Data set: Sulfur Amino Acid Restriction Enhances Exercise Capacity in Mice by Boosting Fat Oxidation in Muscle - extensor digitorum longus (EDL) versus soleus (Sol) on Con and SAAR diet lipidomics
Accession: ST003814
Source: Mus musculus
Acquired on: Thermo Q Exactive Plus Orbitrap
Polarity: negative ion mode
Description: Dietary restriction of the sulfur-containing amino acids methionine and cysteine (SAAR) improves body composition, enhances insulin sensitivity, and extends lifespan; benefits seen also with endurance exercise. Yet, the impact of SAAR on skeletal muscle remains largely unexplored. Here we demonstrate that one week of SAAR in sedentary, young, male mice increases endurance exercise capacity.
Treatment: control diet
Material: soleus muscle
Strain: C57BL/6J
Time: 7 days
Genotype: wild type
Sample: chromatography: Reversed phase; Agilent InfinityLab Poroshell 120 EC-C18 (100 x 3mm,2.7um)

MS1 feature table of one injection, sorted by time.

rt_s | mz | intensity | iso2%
1118 | 964.782 | 3.0e5 | -
1118 | 396.146 | 1.8e5 | -
1119 | 960.751 | 2.9e5 | -
1119 | 633.656 | 2.9e5 | -
1119 | 831.627 | 2.2e5 | 49
1119 | 501.206 | 2.2e5 | -
1119 | 410.162 | 1.4e5 | -
1119 | 341.223 | 1.1e5 | -
1119 | 886.786 | 9.6e4 | -
1120 | 862.787 | 2.8e5 | -
1120 | 888.543 | 2.7e5 | -
1120 | 885.902 | 2.5e5 | -
1120 | 639.465 | 2.3e5 | -
1120 | 810.757 | 2.2e5 | -
1120 | 566.128 | 1.3e5 | -
1120 | 855.628 | 9.6e4 | -
1122 | 766.730 | 2.1e5 | -
1122 | 647.672 | 1.8e5 | -
1122 | 978.802 | 1.3e5 | -
1123 | 905.745 | 1.8e5 | -
1125 | 369.127 | 1.4e5 | -
1125 | 455.166 | 1.3e5 | -
1126 | 725.564 | 6.2e5 | -
1126 | 507.515 | 5.6e5 | -
1126 | 340.203 | 5.1e5 | -
1126 | 881.644 | 2.9e5 | -
1127 | 867.709 | 2.0e5 | -
1127 | 321.211 | 1.4e5 | -
1127 | 777.617 | 1.2e5 | -
1127 | 424.178 | 1.1e5 | -
1127 | 309.280 | 9.9e4 | -
1127 | 302.928 | 9.6e4 | -
1129 | 881.472 | 4.1e5 | -
1129 | 807.629 | 3.9e5 | 42
1129 | 857.644 | 3.9e5 | 54
1129 | 661.687 | 3.7e5 | -
1129 | 854.458 | 3.1e5 | 40
1129 | 931.761 | 2.6e5 | -
1129 | 675.703 | 2.5e5 | -
1129 | 957.959 | 1.1e5 | -
